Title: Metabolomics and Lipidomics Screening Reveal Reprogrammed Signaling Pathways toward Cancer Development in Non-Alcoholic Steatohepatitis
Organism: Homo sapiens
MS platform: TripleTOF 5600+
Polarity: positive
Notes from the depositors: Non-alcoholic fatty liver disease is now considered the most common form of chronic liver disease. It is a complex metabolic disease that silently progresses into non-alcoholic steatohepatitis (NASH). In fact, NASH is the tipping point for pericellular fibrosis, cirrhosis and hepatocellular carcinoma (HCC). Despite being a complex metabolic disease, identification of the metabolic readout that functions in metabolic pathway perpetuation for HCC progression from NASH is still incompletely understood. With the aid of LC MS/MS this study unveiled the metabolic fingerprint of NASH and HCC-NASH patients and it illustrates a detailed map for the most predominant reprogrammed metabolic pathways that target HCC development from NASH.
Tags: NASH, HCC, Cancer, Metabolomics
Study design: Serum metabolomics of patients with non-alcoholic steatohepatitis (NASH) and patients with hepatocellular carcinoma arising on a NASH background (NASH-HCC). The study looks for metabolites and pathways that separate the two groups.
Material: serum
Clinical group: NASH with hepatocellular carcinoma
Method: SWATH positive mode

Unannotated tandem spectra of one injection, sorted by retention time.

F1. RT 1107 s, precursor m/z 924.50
strong (>30%): 548.3067 616.1733 680.3940 696.3619 750.3477 870.2695 901.5157 905.5334 906.2587 906.5363 908.2421 912.5527 915.4146 918.9354 919.2531 919.5819 919.9188 920.5574 921.5143 921.9949 922.3696 922.7667

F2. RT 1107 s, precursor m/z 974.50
strong (>30%): 470.5771 535.2955 548.3160 560.3231 616.1741 617.1771 625.2762 701.3431 752.3413 958.4297 959.3617 959.4399 960.1180 961.4240 962.4912 964.6349 965.5605 966.5701 970.4050 970.5765
medium (5-30%): 532.3361 966.4911

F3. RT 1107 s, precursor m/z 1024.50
strong (>30%): 548.3182 560.3128 619.2417 928.2592 976.1476 1001.4716 1002.4435 1003.4117 1005.5367 1005.6199 1008.5806 1010.4290 1012.7261 1017.5946 1019.0431 1020.4573 1022.4813
medium (5-30%): 1004.5722 1006.5841 1007.6261 1014.5471 1018.7662

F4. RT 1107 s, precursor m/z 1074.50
strong (>30%): 546.3328 548.3179 549.3168 550.2586 1051.5388 1052.5966 1054.7145 1057.3027 1057.6256 1058.4419 1058.7313 1060.0045 1060.3540 1060.4225 1065.5383 1065.6837 1067.8722 1069.9315 1071.7245 1072.6205
medium (5-30%): 560.3057 1068.7363

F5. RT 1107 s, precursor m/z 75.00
strong (>30%): 59.0494
medium (5-30%): 53.0024 53.0385 60.0431 60.0812 61.0299 69.0450
weak (<5%): 50.0136 56.0476 58.0665 58.8668 60.0575 72.0788

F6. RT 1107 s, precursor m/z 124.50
strong (>30%): 58.0640 59.0481 118.0846
medium (5-30%): 58.0277 59.0710 65.0367 70.0640 72.0785 73.0634 77.0391 79.0534 80.0491 81.0678 82.0651 91.0538 108.0803 109.0109 109.0667 111.0702 119.0881 121.0269 122.0941

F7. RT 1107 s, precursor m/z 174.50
strong (>30%): 135.0447 149.0235 158.1527
medium (5-30%): 55.0520 73.0637 79.0536 91.0521 93.0657 102.0878 103.0380 105.0698 107.0494 118.0610 143.0778 151.1067 152.0722 158.0981 162.1122 163.0407 163.1236 167.1078 172.1036

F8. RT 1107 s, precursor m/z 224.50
strong (>30%): 149.0242 159.0646 165.0562 205.1587 217.1084 220.1834
medium (5-30%): 57.0706 107.0865 119.0865 129.0702 133.0970 155.0763 158.0303 163.0807 165.1289 175.1506 177.0535 203.1416 206.1653 211.1814 219.1713 222.1115

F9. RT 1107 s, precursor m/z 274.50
strong (>30%): 149.0239
medium (5-30%): 150.0257 165.1278 193.1217 205.0840 253.1825 256.3012 270.3160
weak (<5%): 57.0705 67.0537 71.0862 81.0701 95.0849 133.1035 179.1404 201.0444 235.1707 239.1639 247.2321 251.1695 259.2076 270.2855

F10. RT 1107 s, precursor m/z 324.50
strong (>30%): 133.0880 147.0802 151.0960 291.2510 304.2979 317.2079
medium (5-30%): 81.0705 89.0591 91.0545 95.0862 112.8960 163.0737 212.2373 245.2154 277.2161 292.2630 295.2284 305.3039 307.2247 310.2570 313.2352 321.2390

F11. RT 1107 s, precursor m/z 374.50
strong (>30%): 149.0212 195.1205 335.2789
medium (5-30%): 85.0267 89.0582 133.0840 163.0721 177.1158 239.1451 315.2313 336.2849 341.2624 347.2585 352.3047 355.0733 355.2220 357.2568 361.1960 363.2491 364.2512 368.2800 371.1175

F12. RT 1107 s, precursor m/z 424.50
strong (>30%): 279.2289 400.3401 401.3446 417.2591
medium (5-30%): 85.0263 133.0845 161.1286 177.1141 185.1160 221.1505 280.2347 341.2722 357.2779 391.2788 401.1883 403.3242 407.2763 408.2828 409.2847 410.3058 411.3002 415.3088

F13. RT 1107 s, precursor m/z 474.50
strong (>30%): 184.0713 279.2317 341.0168 450.3548 451.3519 459.3116 461.2910 463.3218 464.3108 465.3542 466.3556 467.2741
medium (5-30%): 291.2285 427.3182 429.0880 431.3287 445.1208 445.3280 447.3427 468.3847 469.2821 471.2497

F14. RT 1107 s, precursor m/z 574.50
strong (>30%): 512.4150 555.3600 556.4348 560.3060 561.3212 571.3344 572.3530
medium (5-30%): 133.0851 227.1989 489.3212 495.3914 512.3059 539.3696 556.3563 557.4078 559.2913 562.3299 563.3287 565.3478 566.3625 567.1519 569.3317

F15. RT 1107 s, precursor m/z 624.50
strong (>30%): 556.4407 610.1859 616.1780 620.4378 621.4341 622.4485
medium (5-30%): 133.0861 341.3029 355.0702 356.0691 512.3023 533.3412 557.4484 600.4658 601.4650 603.4117 607.2316 609.2957 610.3211 611.1851 612.1819 617.1839

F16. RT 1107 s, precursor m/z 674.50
strong (>30%): 600.4689 664.4620 665.4612
medium (5-30%): 133.0860 277.2162 391.3342 489.3089 577.3726 578.3773 583.4409 585.3787 586.3848 601.4736 616.1816 621.3906 647.4372 651.2593 652.2574 660.3996 663.4036 666.4415 669.4111

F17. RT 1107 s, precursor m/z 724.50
strong (>30%): 644.4959 708.4897 709.4886
medium (5-30%): 133.0878 184.0731 391.3389 585.3768 586.3769 621.4013 622.4077 623.3358 645.5026 665.4232 684.3538 691.4638 700.3743 701.3644 701.5480 709.4098 710.4711 721.3063 721.3919

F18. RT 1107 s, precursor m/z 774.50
strong (>30%): 184.0736 688.5217 752.5202 753.5124
medium (5-30%): 689.5226 690.5262 709.4489 754.5120 755.5072 756.5605 758.2149 758.4886 758.5779 759.2441 760.2546 761.2297 761.3943 763.3942 767.5498 768.4868 769.4814 770.5249

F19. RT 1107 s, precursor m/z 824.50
strong (>30%): 184.0728 806.5704 807.5682 817.4681 820.5221
medium (5-30%): 548.3179 732.5463 733.5592 761.4506 802.5066 804.5834 808.5688 809.4667 809.5981 810.4311 811.5004 812.5167 814.5128 817.3400 818.4715 819.4671 821.5338

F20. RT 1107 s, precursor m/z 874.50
strong (>30%): 577.5342 579.5378 580.5015 776.5722 777.5537 850.4235 851.4579 852.5095 854.5135 856.5381 861.4590 861.5161 863.5097 864.5016 867.4959 869.3895 870.5147 871.3943 871.4989 872.3889
medium (5-30%): 808.2704 858.5273

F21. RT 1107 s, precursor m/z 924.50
strong (>30%): 534.3080 546.3293 548.3124 616.1759 678.3936 692.3833 830.2497 901.3604 901.5307 903.4673 904.0457 904.6335 906.0127 906.5484 906.8216 907.5479 908.2419 909.5413 911.0782 911.2999 914.5152 920.6117

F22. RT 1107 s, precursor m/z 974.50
strong (>30%): 532.3563 548.3135 549.3032 616.2036 678.3953 902.2057 951.3592 953.4903 954.1882 954.5034 954.8272 956.5298 956.5852 958.1509 960.1628 960.7405 962.6763 967.6866 970.1263 970.7291 972.1559 972.5530

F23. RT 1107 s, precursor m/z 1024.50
strong (>30%): 548.2996 616.1635 746.3528 1000.4506 1001.5262 1002.4757 1003.4067 1003.6067 1004.0159 1004.3648 1004.5464 1007.6890 1007.9107 1008.8371 1010.5777 1012.0880 1014.5167 1015.6025 1016.4788 1019.0043 1021.5007 1022.2842

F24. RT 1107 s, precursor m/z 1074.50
strong (>30%): 546.3307 548.3062 808.3186 1052.1350 1053.5466 1055.1697 1055.5583 1056.7174 1057.5503 1059.7942 1061.5197 1062.7118 1062.8787 1063.5718 1063.8207 1064.5947 1065.5596 1067.5365 1069.3285 1069.5128 1072.5719 1072.8000

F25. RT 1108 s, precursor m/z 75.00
strong (>30%): 59.0479
medium (5-30%): 53.0020 53.0381 60.0478 61.0290 69.0425 72.0788
weak (<5%): 55.0560 60.0796 68.0515 70.0635 72.0388

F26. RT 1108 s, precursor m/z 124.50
strong (>30%): 58.0633 59.0481 118.0842
medium (5-30%): 59.0702 65.0374 72.0778 73.0638 77.0362 78.0370 79.0518 91.0545 93.0379 93.0583 103.0496 108.0841 114.0548 114.0929 117.0682 119.0887 121.0296 121.0984 122.0936

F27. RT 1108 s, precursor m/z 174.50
strong (>30%): 133.0648 135.0453 149.0245 158.1544
medium (5-30%): 77.0386 91.0535 102.0916 112.8975 121.0306 132.0812 147.0822 151.0917 158.0989 159.1607 160.0991 162.1122 163.0421 163.1222 165.1282 167.0723 170.0972 172.1043

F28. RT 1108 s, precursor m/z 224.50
strong (>30%): 149.0232 205.1582 206.1597 220.1816
medium (5-30%): 81.0697 91.0544 93.0695 95.0841 117.0699 119.0855 129.0697 133.1006 145.0978 159.0636 165.0555 177.0541 193.1216 203.1420 207.1630 214.0936 217.1067 219.1769

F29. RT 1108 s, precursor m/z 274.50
strong (>30%): 149.0232
medium (5-30%): 57.0687 150.0260 165.1272 193.1228 205.0884 235.1702 253.1801 256.3022 270.2809 270.3149
weak (<5%): 81.0675 95.0829 119.0833 121.0271 133.0986 151.1090 161.1319 221.1178 239.1616 247.2298 271.3181

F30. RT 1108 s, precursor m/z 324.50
strong (>30%): 147.0804 291.2505 304.3017 317.2068
medium (5-30%): 89.0597 112.8951 119.0847 133.0909 151.0946 199.1642 263.2406 277.2159 292.2552 297.2464 301.1469 303.2304 305.3041 308.2505 309.2401 313.2297 317.1132 321.2414

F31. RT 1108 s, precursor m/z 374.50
strong (>30%): 149.0220 335.2792
medium (5-30%): 85.0265 89.0578 133.0851 147.0771 163.0754 195.1227 239.1466 303.2316 317.2454 327.2341 336.2831 341.2673 351.1879 355.0740 357.2683 359.2041 363.2492 364.2697 365.2032 365.2738

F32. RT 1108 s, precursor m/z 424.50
strong (>30%): 279.2325 400.3411 401.3467 417.2603
medium (5-30%): 85.0274 133.0899 221.1517 280.2339 341.2653 391.2835 401.1953 401.2936 407.2764 408.2878 409.2920 410.2945 411.3053 412.3222 415.3108 418.2639 419.2978 421.2405

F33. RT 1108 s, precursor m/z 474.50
strong (>30%): 279.2342 291.2310 341.0191 445.1248 450.3533 451.3550 461.2885 463.3432 464.3151 465.3561 467.2758
medium (5-30%): 184.0737 429.0879 429.3404 437.3289 445.3335 447.3402 451.2982 462.2942 466.3553 467.3569 468.2895

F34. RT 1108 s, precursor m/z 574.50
strong (>30%): 512.3015 512.4120 555.3602 560.3064 571.3345 572.3497
medium (5-30%): 227.1987 489.3079 495.3852 513.4142 539.3803 556.3749 556.4345 557.3490 559.2995 559.3823 561.3094 562.3225 563.1998 563.3273 564.4361 565.3441

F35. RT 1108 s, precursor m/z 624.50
strong (>30%): 556.4398 603.4059 610.1856 616.1771 620.4375 621.4446 622.4454
medium (5-30%): 341.3006 355.0692 356.0695 512.3040 533.3467 539.4113 557.4467 600.4583 604.4073 605.4016 607.3537 609.2919 611.1799 612.1778 617.1733

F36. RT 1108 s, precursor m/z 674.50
strong (>30%): 664.4658 665.4659
medium (5-30%): 184.0755 391.3347 489.3015 577.3660 585.3876 586.3753 600.4735 601.4699 616.1781 617.1797 621.3984 647.4347 648.4380 651.2535 660.3994 661.4061 663.4044 666.4078 666.4703 669.4180

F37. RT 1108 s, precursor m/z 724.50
strong (>30%): 644.4955 708.4897 709.4878
medium (5-30%): 184.0736 585.3754 586.3788 587.3744 621.3967 623.3343 645.4925 665.4180 683.3322 685.3660 691.4570 701.3591 702.3843 703.5602 710.4518 710.4997 712.5876 721.2842 722.4201

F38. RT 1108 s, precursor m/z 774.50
strong (>30%): 184.0732 688.5162 752.5132 753.5092
medium (5-30%): 689.5192 709.4486 735.4799 751.3637 754.5281 755.5009 756.4016 756.5398 757.5589 758.2253 759.2456 760.2260 760.5552 761.2473 763.4745 767.3961 768.4896 770.4882

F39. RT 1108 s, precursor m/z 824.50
strong (>30%): 184.0730 732.5468 806.5670 807.5690 817.4717 820.5197
medium (5-30%): 548.3116 709.4485 733.5507 753.4640 802.5179 802.5752 804.5620 805.5610 808.5798 811.5151 812.5001 812.5504 816.5760 818.4727 819.4916 821.4946

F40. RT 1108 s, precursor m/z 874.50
strong (>30%): 546.3314 548.3211 604.5415 676.4095 776.5931 853.4672 854.3198 854.5865 855.0759 855.4464 856.5503 859.4847 860.5833 861.4827 862.5208 866.5396 867.6002 868.4940 870.5345 871.3990 871.5300 871.5930

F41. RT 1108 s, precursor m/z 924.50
strong (>30%): 548.3121 662.4350 694.3733 780.2770 812.3286 886.2098 892.4950 905.4452 905.5231 905.6368 906.2616 906.5932 906.8716 906.9821 909.4407 909.5883 910.4602 911.6641 916.5240 917.5563 918.4807 921.5312

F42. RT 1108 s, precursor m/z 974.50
strong (>30%): 546.3271 548.3114 616.1742 676.4276 898.2184 902.1661 908.2090 951.5362 952.5623 953.0781 956.9361 957.1769 957.6548 957.9587 958.4672 960.1915 960.6093 963.5178 964.1241 965.5357 967.7745 971.4332

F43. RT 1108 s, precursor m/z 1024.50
strong (>30%): 546.3231 548.3081 560.3188 706.1238 976.1177 994.7190 1001.4157 1001.4734 1002.4565 1002.5958 1004.6328 1006.4097 1010.0984 1010.5587 1013.3684 1013.5363 1014.5794 1018.5735 1018.6629 1019.3308 1019.5543 1021.6813

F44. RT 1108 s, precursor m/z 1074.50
strong (>30%): 546.3317 548.3045 560.3285 597.2817 976.1354 1050.8756 1052.6344 1053.5051 1054.5880 1057.7631 1060.6934 1061.5419 1063.8162 1064.3413 1064.5717 1066.3279 1067.5276 1070.8197 1072.6033
medium (5-30%): 530.3575 1069.2629 1071.3328

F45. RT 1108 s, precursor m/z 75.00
strong (>30%): 59.0490
medium (5-30%): 53.0002 60.0807 61.0352 69.0443 70.0620 72.0433 72.0762 73.0624
weak (<5%): 53.0389 58.8656 60.0471

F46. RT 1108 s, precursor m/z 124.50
strong (>30%): 58.0656 59.0492 118.0868
medium (5-30%): 55.0528 59.0731 65.0393 69.0396 72.0822 73.0643 77.0396 79.0556 91.0550 92.0504 105.0684 108.0799 109.0116 114.0934 115.0721 119.0879 120.0788 121.0292 122.0975

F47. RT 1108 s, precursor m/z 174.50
strong (>30%): 135.0452 149.0246 158.1543 162.1102
medium (5-30%): 55.0549 65.0373 77.0402 91.0537 93.0683 102.0919 105.0689 107.0528 121.0287 133.0673 134.0953 143.0837 144.0797 157.0915 163.0382 163.1262 170.0944 172.1653

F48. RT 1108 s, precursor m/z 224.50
strong (>30%): 149.0231 205.1584 207.1641 220.1818
medium (5-30%): 57.0694 73.0662 93.0719 95.0847 121.0265 121.0977 129.0676 135.1164 143.0866 145.1008 159.0649 165.0598 173.0857 177.0564 177.1260 215.1259 217.1081 219.1783

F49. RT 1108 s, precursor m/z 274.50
strong (>30%): 149.0215
medium (5-30%): 150.0253 193.1206 205.0847 253.1757 256.2970 270.3121
weak (<5%): 57.0692 67.0531 81.0686 95.0834 119.0831 121.0263 133.0988 135.1144 161.0927 165.1248 221.1126 235.1656 245.2223 247.2230 253.2171

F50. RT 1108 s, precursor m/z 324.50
strong (>30%): 147.0790 151.0965 291.2503 297.2372 304.2952 317.2082 321.2361
medium (5-30%): 85.0998 89.0577 112.8945 133.0903 163.0744 277.2119 281.2380 292.2536 295.2185 301.1353 303.2292 305.2951 309.2371 311.2216 313.2313

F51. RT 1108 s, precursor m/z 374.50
strong (>30%): 85.0285 133.0845 149.0225 335.2789 341.2701
medium (5-30%): 89.0590 129.0549 163.0765 195.1219 239.1476 279.2304 317.2397 333.2470 336.2813 352.3095 355.2262 355.2807 357.2575 363.2483 365.1415 365.2718 367.2247

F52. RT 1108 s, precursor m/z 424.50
strong (>30%): 279.2325 400.3430 401.3466
medium (5-30%): 85.0276 221.1546 280.2365 341.2689 375.2929 391.2872 393.3030 401.1968 402.3529 403.3232 407.2821 408.2871 409.2871 411.3151 412.3310 415.2645 417.2652 418.2639 419.2479

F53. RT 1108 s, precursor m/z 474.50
strong (>30%): 450.3586 451.3526 461.2854 463.3417 464.3093 465.3583 466.3628 467.2766
medium (5-30%): 184.0714 279.2317 291.2312 341.0186 417.3068 429.0869 429.3335 431.3356 443.3193 445.1187 445.3286 447.3464 453.3269 469.2400

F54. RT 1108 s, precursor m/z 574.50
strong (>30%): 512.4099 555.3569 560.3176 561.3239 571.3379 572.3512
medium (5-30%): 133.0824 489.3145 495.3875 512.3018 539.3932 551.3571 556.3737 556.4329 557.4317 559.2689 559.3796 562.3160 563.3410 564.3321 565.3421 567.3379

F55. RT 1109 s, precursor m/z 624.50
strong (>30%): 556.4408 603.4030 610.1841 620.4355 621.4368 622.4445
medium (5-30%): 341.3019 355.0685 512.3037 533.3436 557.4507 600.4617 604.4068 607.3514 609.2866 611.1801 612.1794 616.1746 617.1787 617.3456 621.3675 622.3790

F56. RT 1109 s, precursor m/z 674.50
strong (>30%): 600.4656 664.4614 665.4592
medium (5-30%): 277.2162 391.3363 429.0868 489.2924 577.3654 583.4382 585.3751 586.3820 601.4732 616.1805 621.3960 647.4291 648.4323 651.2524 660.4054 661.4104 663.4123 665.3998 666.4603

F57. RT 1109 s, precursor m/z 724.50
strong (>30%): 644.4979 708.4873 709.4832
medium (5-30%): 184.0736 391.3370 585.3799 586.3775 587.3902 621.3997 622.4088 623.3354 645.4941 665.4141 683.3338 684.3435 691.4651 701.3738 702.3676 703.3865 703.5635 709.3945 710.4889

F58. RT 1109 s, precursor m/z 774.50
strong (>30%): 184.0739 688.5182 752.5149 753.5113
medium (5-30%): 277.2169 281.0478 671.4999 689.5255 709.4474 753.4179 754.5189 755.5214 756.5634 757.5457 758.2208 759.2307 759.5471 760.2291 761.2339 768.4832 769.4863 772.5118

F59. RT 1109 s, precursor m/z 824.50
strong (>30%): 184.0726 806.5704 807.5721 820.5219 821.5306
medium (5-30%): 548.3096 732.5529 733.5493 804.5098 805.5573 807.4468 808.5767 811.5121 812.5154 813.5352 814.5504 816.5679 817.4821 817.6394 818.4615 819.3839 822.5343

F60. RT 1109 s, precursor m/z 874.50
strong (>30%): 530.3636 544.5215 548.3340 560.2859 578.5172 704.3897 776.5670 777.5822 844.3412 851.5047 854.4826 855.5658 856.5349 858.5797 859.5264 860.5120 861.5067 862.4901 862.5556 868.5041 869.5168 871.3876
